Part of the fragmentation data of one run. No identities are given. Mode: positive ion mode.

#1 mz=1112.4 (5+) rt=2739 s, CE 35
strong (>30%): 959.1 1045.7 1053.2 1195.9 1201.6 1220.7 1225.1 1253.0 1281.8 1437.6
medium (5-30%): 932.5 1171.1 1171.8 1438.4

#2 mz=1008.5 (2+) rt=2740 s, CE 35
strong (>30%): 758.4 836.6 932.5 951.3 971.5 990.5 1045.6 1084.6 1201.7
medium (5-30%): 845.6 942.9 989.5 991.6 1314.8

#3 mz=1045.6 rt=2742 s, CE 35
strong (>30%): 1027.6
medium (5-30%): 521.4 741.4 758.5 845.5 997.8 1001.6 1009.7 1010.8 1015.6 1028.7
weak (<5%): 827.6 983.4 992.8

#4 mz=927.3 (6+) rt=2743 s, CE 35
strong (>30%): 780.2 858.4 882.1 900.4 903.5 904.3 910.8 968.5 972.8 1110.5 1129.7 1144.1 1157.6 1201.1

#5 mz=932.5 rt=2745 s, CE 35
strong (>30%): 888.6 902.5 913.9 914.6 915.6
medium (5-30%): 521.2 723.3 741.5 758.5 884.6 887.9 896.5 897.6 917.1

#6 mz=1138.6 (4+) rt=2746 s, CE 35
strong (>30%): 1109.7 1119.7 1120.7 1437.6
medium (5-30%): 932.5 958.8 982.8 1024.6 1045.7 1093.8 1169.3 1201.4 1343.5 1428.8

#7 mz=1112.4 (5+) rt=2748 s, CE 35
strong (>30%): 959.2 1171.7 1196.2 1201.8 1225.2 1253.3 1282.1 1343.6 1437.7
medium (5-30%): 932.6 1052.9 1053.6 1197.0 1335.0

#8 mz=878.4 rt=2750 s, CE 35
strong (>30%): 765.3 850.5 860.7 861.5
medium (5-30%): 551.3 664.4 692.4 761.4 763.5 779.4 833.5 843.5 849.9 859.9

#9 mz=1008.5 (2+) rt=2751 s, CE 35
strong (>30%): 758.5 836.6 837.2 845.5 932.5 951.1 951.8 971.6 990.9 1045.6 1084.5 1201.8 1202.8 1314.8

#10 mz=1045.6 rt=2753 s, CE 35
strong (>30%): 1015.7 1027.6 1028.6
medium (5-30%): 521.2 741.3 758.5 845.5 997.5 1001.1 1001.7 1009.6 1010.7
weak (<5%): 634.4 983.8

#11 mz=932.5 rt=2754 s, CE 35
strong (>30%): 902.5 914.6 915.6
medium (5-30%): 521.1 740.9 741.5 758.3 884.5 887.9 888.5 896.7 897.6 913.7 918.3

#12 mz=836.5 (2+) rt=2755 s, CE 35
strong (>30%): 627.5 740.5 758.5 818.6 827.8 932.5 933.6 1045.7 1046.7 1201.7
medium (5-30%): 601.6 658.2 714.5 741.6

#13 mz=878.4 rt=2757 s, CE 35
strong (>30%): 765.3 850.4 860.7 861.6
medium (5-30%): 551.3 664.4 692.4 761.4 763.5 779.4 832.8 833.5 843.5 859.9

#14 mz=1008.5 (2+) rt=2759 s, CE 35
strong (>30%): 836.8 932.6 951.1 951.8 971.5 1045.7 1201.7
medium (5-30%): 758.5 845.5 990.8 991.9 1084.5 1202.8 1314.8

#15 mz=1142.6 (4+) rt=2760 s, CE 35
strong (>30%): 932.6 951.3 959.0 1045.6 1201.7 1437.3 1438.2
medium (5-30%): 758.5 836.8 1213.4 1251.2 1288.9 1332.1 1429.0

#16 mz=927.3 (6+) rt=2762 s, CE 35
strong (>30%): 758.4 780.2 858.5 882.1 900.2 903.4 904.2 908.8 911.2 957.4 968.3 1129.6 1144.5 1201.1

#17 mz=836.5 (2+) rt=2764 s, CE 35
strong (>30%): 601.6 627.5 658.2 714.7 740.6 758.5 818.5 827.8 932.6 1045.6 1046.7 1201.7
medium (5-30%): 819.4 933.6

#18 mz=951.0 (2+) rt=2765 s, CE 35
strong (>30%): 836.8 856.5 932.6 1045.6 1201.8
medium (5-30%): 601.4 758.5 780.2 845.5 933.7 1046.7 1056.5 1202.7 1314.8

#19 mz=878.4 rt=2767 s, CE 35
strong (>30%): 765.5 850.4 859.9 860.7 861.5
medium (5-30%): 551.2 664.3 692.3 761.4 763.6 764.7 779.4 833.5 843.5

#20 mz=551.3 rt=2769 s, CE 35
strong (>30%): 533.2 534.2
medium (5-30%): 252.1 347.2 363.2 437.1 438.2 506.3 516.3 523.3
weak (<5%): 324.2 365.3 381.2 515.3

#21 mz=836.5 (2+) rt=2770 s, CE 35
strong (>30%): 601.7 627.4 658.2 714.6 740.6 758.5 818.6 932.5 1045.6 1046.6 1201.7
medium (5-30%): 741.6 827.8 933.7

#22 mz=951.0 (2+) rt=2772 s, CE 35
strong (>30%): 836.9 856.5 932.6 1045.6 1201.8
medium (5-30%): 601.7 758.5 780.3 828.3 845.5 933.8 1046.7 1202.8 1314.8

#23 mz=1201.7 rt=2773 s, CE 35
strong (>30%): 1141.7 1157.7 1183.7 1184.7
medium (5-30%): 758.5 826.4 836.8 932.6 940.6 951.2 1027.8 1045.6 1166.8 1172.0

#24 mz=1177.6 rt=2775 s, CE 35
strong (>30%): 1064.5 1149.6 1159.6 1160.6
medium (5-30%): 779.4 860.5 878.6 973.6 1046.5 1078.6 1102.7 1132.6 1142.5 1161.9

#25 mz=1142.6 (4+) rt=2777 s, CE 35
strong (>30%): 932.5 951.4 959.3 1045.6 1201.9 1289.0 1437.2 1438.0 1438.9
medium (5-30%): 953.5 1129.8 1259.2 1332.6 1429.6

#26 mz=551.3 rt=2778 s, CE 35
strong (>30%): 533.3 534.3
medium (5-30%): 252.2 347.2 363.1 437.2 438.3 506.3 515.1 516.2 523.3 532.7
weak (<5%): 381.4 409.3

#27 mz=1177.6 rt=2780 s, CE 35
strong (>30%): 878.5 1064.5 1149.8 1159.6 1160.6
medium (5-30%): 761.3 779.4 860.4 1046.3 1078.5 1102.6 1131.5 1132.6 1142.5

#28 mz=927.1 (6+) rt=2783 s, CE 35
strong (>30%): 758.5 780.1 854.1 858.7 900.3 903.7 904.4 957.6 972.9 1129.6 1138.3 1144.7 1179.5 1201.4

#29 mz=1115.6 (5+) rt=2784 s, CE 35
strong (>30%): 1045.6 1099.2 1100.0 1103.3 1228.7
medium (5-30%): 932.5 951.9 964.4 1056.2 1175.5 1201.7 1285.8 1343.9 1446.1

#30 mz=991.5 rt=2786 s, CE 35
strong (>30%): 878.5 963.6 972.9 973.7 974.6
medium (5-30%): 664.5 777.5 860.5 861.5 877.7 892.5 946.6 956.5 962.9

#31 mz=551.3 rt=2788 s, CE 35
strong (>30%): 523.3 533.4 534.3
medium (5-30%): 252.1 347.2 363.1 437.1 438.1 506.3 516.3 532.6
weak (<5%): 249.1 365.2 515.2

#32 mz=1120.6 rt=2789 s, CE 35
strong (>30%): 1007.4 1092.6 1102.5 1103.5
medium (5-30%): 765.4 793.5 860.6 878.4 989.7 991.6 1021.5 1075.5 1084.7 1085.6

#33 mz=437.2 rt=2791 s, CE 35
strong (>30%): 249.1 267.1 409.3 419.3
medium (5-30%): 156.1 221.2 251.1 264.1 324.1 352.2 391.2 392.3 408.7 418.6

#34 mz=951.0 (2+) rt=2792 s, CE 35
strong (>30%): 758.5 836.6 837.2 856.6 932.5 933.5 1045.6 1201.7
medium (5-30%): 780.2 845.6 857.7 1046.6 1202.8 1314.7

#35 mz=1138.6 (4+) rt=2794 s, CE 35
strong (>30%): 932.5 951.5 953.3 959.5 1045.6 1063.8 1120.8 1123.8 1201.5 1202.4 1250.4 1429.0 1437.8 1438.7

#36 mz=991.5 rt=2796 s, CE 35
strong (>30%): 878.3 963.6 973.6 974.5
medium (5-30%): 664.5 777.5 860.6 876.6 892.7 945.8 946.6 956.5 962.9 972.8

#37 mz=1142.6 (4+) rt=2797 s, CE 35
strong (>30%): 932.5 951.4 1045.7 1201.8 1213.2 1259.0 1429.1 1437.6 1438.5
medium (5-30%): 836.8 953.3 958.7 1076.0 1338.1

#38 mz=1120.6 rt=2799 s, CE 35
strong (>30%): 1007.6 1092.7 1102.6 1103.6
medium (5-30%): 878.4 973.4 989.6 991.6 1006.7 1021.5 1075.6 1076.5 1085.6 1092.0

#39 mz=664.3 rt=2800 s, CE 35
strong (>30%): 636.4 646.4 647.3
medium (5-30%): 347.2 365.3 437.2 478.2 550.2 551.4 618.1 619.3 629.4 645.7
weak (<5%): 620.2

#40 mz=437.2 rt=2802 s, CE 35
strong (>30%): 249.0 267.1 409.2 419.1
medium (5-30%): 156.0 221.1 251.1 324.1 342.9 352.2 391.1 392.2 393.0 420.1

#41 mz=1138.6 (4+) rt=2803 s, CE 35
strong (>30%): 958.9 1119.6 1120.7 1201.9 1437.8
medium (5-30%): 932.6 951.4 1024.7 1045.5 1075.8 1093.4 1109.7 1118.2 1429.1

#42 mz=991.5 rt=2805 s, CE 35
strong (>30%): 878.4 963.6 972.8 973.6 974.5
medium (5-30%): 551.4 664.5 860.5 862.6 892.6 945.9 946.7 956.5 962.9

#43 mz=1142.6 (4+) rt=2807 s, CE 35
strong (>30%): 932.5 958.8 1045.6 1127.1 1201.9 1338.0 1437.6 1438.5
medium (5-30%): 845.6 951.1 951.8 1207.2 1259.4 1429.1

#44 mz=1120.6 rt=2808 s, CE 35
strong (>30%): 878.4 1007.6 1092.8 1102.5 1103.6
medium (5-30%): 779.5 934.4 991.6 1005.5 1006.9 1021.5 1075.6 1085.5 1092.1

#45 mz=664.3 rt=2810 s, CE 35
strong (>30%): 636.4 646.4 647.5
medium (5-30%): 347.2 365.2 437.4 478.3 550.1 551.3 619.3 628.5 629.3 645.7
weak (<5%): 252.3

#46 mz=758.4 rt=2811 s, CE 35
strong (>30%): 714.4 740.4 741.4
medium (5-30%): 434.1 480.3 497.3 566.8 644.0 661.5 673.3 696.5 698.5 722.4 723.5

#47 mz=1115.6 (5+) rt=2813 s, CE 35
strong (>30%): 836.8 1099.2 1100.0 1103.5 1175.3 1200.4 1229.2
medium (5-30%): 932.5 1045.6 1224.5 1225.4 1256.8 1257.8 1286.0

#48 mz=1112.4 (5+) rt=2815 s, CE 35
strong (>30%): 959.0 1045.7 1052.9 1053.6 1171.6 1196.4 1201.7 1225.2 1253.5 1282.0 1343.8 1437.6 1438.6
medium (5-30%): 1220.9

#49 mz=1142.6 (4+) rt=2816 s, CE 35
strong (>30%): 836.8 932.6 951.4 958.7 1045.6 1127.1 1201.7 1213.2 1332.1 1429.3 1437.6 1438.6
medium (5-30%): 1175.5 1288.8

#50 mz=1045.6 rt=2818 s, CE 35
strong (>30%): 1001.6 1015.7 1027.7 1028.6
medium (5-30%): 521.3 741.5 758.5 845.5 983.2 992.7 997.8 1009.5 1010.6 1027.0

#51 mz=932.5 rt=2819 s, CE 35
strong (>30%): 888.6 902.5 914.6 915.5
medium (5-30%): 521.3 698.4 741.5 758.5 827.5 870.4 884.5 896.4 897.6 913.8

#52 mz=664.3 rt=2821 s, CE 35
strong (>30%): 636.4 646.2 647.3
medium (5-30%): 252.2 347.2 365.2 478.3 550.2 551.3 618.3 619.3 629.3
weak (<5%): 534.4 627.9

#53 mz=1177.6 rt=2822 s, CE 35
strong (>30%): 878.5 1064.6 1149.6 1159.7 1160.7
medium (5-30%): 761.4 779.5 860.4 991.5 1078.5 1102.6 1132.7 1141.9 1158.8

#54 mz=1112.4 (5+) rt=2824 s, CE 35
strong (>30%): 958.9 1053.4 1171.7 1196.4 1201.9 1225.1 1253.7 1282.0 1344.1 1438.5
medium (5-30%): 932.5 1045.7 1220.9 1437.6

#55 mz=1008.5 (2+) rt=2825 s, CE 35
strong (>30%): 836.8 932.6 951.1 951.8 971.5 1045.6 1201.7
medium (5-30%): 758.5 845.5 933.6 990.9 991.8 1084.6 1202.8

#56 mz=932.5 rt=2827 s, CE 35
strong (>30%): 902.5 914.6 915.5
medium (5-30%): 521.3 741.2 758.5 817.9 827.4 884.6 885.6 888.6 896.6 897.5 913.9

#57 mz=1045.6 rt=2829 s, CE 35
strong (>30%): 1001.6 1015.7 1027.6 1028.7
medium (5-30%): 741.5 758.6 828.6 845.5 983.4 985.3 997.6 1009.4 1010.4 1027.0

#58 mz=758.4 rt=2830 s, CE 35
strong (>30%): 714.5 740.5 741.5
medium (5-30%): 480.3 566.4 601.3 644.0 673.3 680.4 698.5 722.0 722.8 723.5 739.7

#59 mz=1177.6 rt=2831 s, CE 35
strong (>30%): 1064.6 1149.5 1159.6 1160.7
medium (5-30%): 860.5 878.5 973.5 1046.6 1048.5 1063.7 1078.6 1102.5 1132.9 1142.7

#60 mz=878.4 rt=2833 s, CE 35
strong (>30%): 765.4 850.5 859.9 860.7 861.5
medium (5-30%): 551.4 650.6 664.3 761.4 764.8 779.4 833.5 843.5 849.9

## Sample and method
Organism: Homo sapiens
MS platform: Thermo LTQ XL
Fraction: gel slice 10
Method: gel loaded with 175ug_Peptide
Treatment: exercise on treadmill
Material: sweat
Run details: chromatography: Reversed phase; Easy-Spray PepMap 50µm x 150µm, 100Å, 2µm
Data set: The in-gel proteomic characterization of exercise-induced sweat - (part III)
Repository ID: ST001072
